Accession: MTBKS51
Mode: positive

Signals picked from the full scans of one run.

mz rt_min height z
519.128 16.87 5.4e1 -
421.346 16.87 4.7e1 -
730.693 16.87 4.2e1 -
352.298 16.87 4.2e1 -
551.508 16.88 1.3e2 -
649.586 16.88 1.0e2 -
481.425 16.88 9.7e1 -
547.480 16.88 9.2e1 -
447.351 16.88 9.1e1 -
478.420 16.88 8.9e1 -
744.568 16.88 8.5e1 -
461.368 16.88 7.8e1 -
583.487 16.88 7.5e1 -
611.518 16.88 7.2e1 -
474.381 16.88 6.6e1 -
407.334 16.88 5.7e1 -
675.646 16.88 4.4e1 -
537.492 16.89 1.1e2 -
746.545 16.89 8.9e1 -
569.459 16.90 9.8e1 -
492.432 16.90 9.7e1 -
559.462 16.90 9.5e1 -
466.407 16.90 9.3e1 -
478.415 16.90 8.7e1 -
540.430 16.90 8.3e1 -
541.434 16.90 7.5e1 -
667.543 16.90 6.1e1 -
215.124 16.90 3.6e1 -
480.427 16.90 1.1e2 -
670.558 16.90 1.1e2 -
527.424 16.90 1.1e2 -
452.394 16.90 9.8e1 -
525.495 16.90 9.1e1 -
413.270 16.90 8.1e1 -
669.565 16.90 8.0e1 -
617.549 16.90 7.8e1 -
687.582 16.90 7.1e1 -
582.473 16.90 5.9e1 -
772.584 16.90 5.7e1 -
713.598 16.90 5.3e1 -
408.358 16.90 4.6e1 -
520.465 16.91 1.2e2 -
702.523 16.91 1.2e2 -
596.592 16.91 1.2e2 -
577.514 16.91 1.1e2 -
698.583 16.91 1.0e2 -
660.617 16.91 9.3e1 -
644.583 16.91 9.0e1 -
625.518 16.91 7.2e1 -
291.249 16.91 5.3e1 -
705.495 16.91 5.1e1 -
537.480 16.92 1.3e2 -
657.541 16.92 1.1e2 -
557.438 16.92 1.1e2 -
589.529 16.92 8.4e1 -
545.463 16.92 8.1e1 -
583.464 16.92 7.6e1 -
403.298 16.92 5.6e1 -
695.589 16.92 5.5e1 -
555.559 16.92 5.4e1 -
768.645 16.92 5.2e1 -
382.324 16.92 3.7e1 -
420.338 16.92 3.0e1 -
591.544 16.93 9.6e1 -
526.515 16.93 8.6e1 -
664.653 16.93 8.6e1 -
450.386 16.93 7.8e1 -
488.388 16.93 6.3e1 -
706.685 16.93 6.1e1 -
103.958 16.93 3.8e1 -
622.599 16.94 1.2e2 -
627.517 16.94 9.4e1 -
394.328 16.94 6.5e1 -
772.218 16.94 5.4e1 -
725.357 16.95 1.3e2 -
676.632 16.95 1.0e2 -
746.537 16.95 9.3e1 -
503.411 16.95 8.2e1 -
502.395 16.95 6.7e1 -
666.659 16.95 5.7e1 -
716.524 16.95 5.5e1 -
732.700 16.95 4.4e1 -
567.439 16.95 1.3e2 -
748.480 16.95 1.3e2 -
761.433 16.95 1.1e2 -
821.485 16.95 1.1e2 -
525.488 16.95 9.3e1 -
774.440 16.95 7.8e1 -
777.417 16.95 6.8e1 -
775.450 16.95 6.7e1 -
623.363 16.95 5.5e1 -
377.309 16.95 5.5e1 -
740.478 16.96 1.3e2 -
768.483 16.96 1.3e2 -
782.480 16.96 1.2e2 -
734.407 16.96 1.1e2 -
568.453 16.96 1.0e2 -
668.587 16.96 8.5e1 -
599.512 16.96 8.0e1 -
759.401 16.96 7.7e1 -
737.397 16.96 6.9e1 -
700.640 16.96 5.8e1 -
354.288 16.96 5.3e1 -
805.432 16.97 1.1e2 1
729.485 16.97 8.5e1 -
718.689 16.97 4.5e1 -
565.532 16.98 1.0e2 -
702.515 16.99 1.2e2 -
512.500 16.99 9.0e1 -
555.546 16.99 5.3e1 -
953.575 16.99 5.1e1 -
703.188 17.00 1.3e2 -
704.199 17.00 1.0e2 -
609.504 17.00 7.4e1 -
500.403 17.00 5.5e1 -
700.538 17.01 1.0e2 -
437.370 17.01 7.6e1 -
338.622 17.01 1.1e2 -
577.533 17.01 1.0e2 -
595.490 17.01 9.1e1 -
322.310 17.01 8.6e1 -
226.180 17.01 8.5e1 -
453.401 17.01 8.0e1 -
597.487 17.01 7.6e1 -
250.177 17.01 6.7e1 -
494.447 17.02 1.3e2 -
568.564 17.02 1.3e2 -
554.543 17.02 1.3e2 -
638.610 17.02 1.2e2 -
584.483 17.02 1.2e2 -
518.450 17.02 1.1e2 -
481.426 17.02 1.0e2 -
627.525 17.02 9.8e1 -
703.530 17.02 9.6e1 -
617.468 17.02 9.2e1 -
647.605 17.02 9.0e1 -
447.347 17.02 8.7e1 -
193.159 17.02 6.8e1 -
788.579 17.02 6.7e1 1
727.583 17.02 6.6e1 -
717.542 17.02 6.5e1 -
211.169 17.02 6.0e1 -
433.342 17.02 5.4e1 -
541.530 17.02 5.3e1 -
424.358 17.03 1.2e2 -
629.519 17.03 1.1e2 -
493.424 17.03 1.1e2 -
545.452 17.03 1.0e2 -
599.501 17.03 1.0e2 -
366.313 17.03 1.0e2 -
596.486 17.03 9.9e1 -
583.468 17.03 8.8e1 -
490.414 17.03 8.8e1 -
406.320 17.03 8.1e1 -
650.509 17.03 6.7e1 -
352.309 17.03 6.6e1 -
434.368 17.03 5.1e1 -
532.458 17.04 1.3e2 -
662.622 17.04 1.3e2 -
642.547 17.04 1.2e2 -
558.476 17.04 1.2e2 -
521.460 17.04 1.2e2 -
517.422 17.04 1.1e2 -
547.474 17.04 1.1e2 -
616.454 17.04 1.1e2 -
459.342 17.04 1.1e2 -
559.458 17.04 1.0e2 -
555.445 17.04 9.2e1 -
489.400 17.04 8.0e1 -
422.350 17.04 7.6e1 -
102.089 17.04 7.4e1 -
745.577 17.04 7.3e1 -
392.290 17.04 6.5e1 -
395.335 17.04 6.2e1 -
511.379 17.04 5.1e1 -
570.584 17.04 4.9e1 -
491.408 17.05 1.0e2 -
674.623 17.05 9.9e1 -
501.402 17.05 8.4e1 -
744.570 17.05 8.2e1 -
511.481 17.05 7.9e1 -
436.369 17.05 7.2e1 -
660.476 17.05 6.2e1 -
367.307 17.05 5.5e1 -
527.525 17.05 4.5e1 -
605.553 17.06 1.3e2 -
507.446 17.06 1.3e2 -
635.585 17.06 1.2e2 -
595.580 17.06 1.1e2 -
659.502 17.06 9.8e1 -
530.443 17.06 9.6e1 -
453.391 17.06 8.9e1 -
405.306 17.06 6.9e1 -
689.641 17.06 6.9e1 -
322.296 17.06 5.7e1 -
969.616 17.06 4.4e1 -
369.307 17.06 4.0e1 -
609.593 17.06 1.1e2 -
760.196 17.06 1.1e2 1
664.640 17.06 1.1e2 -
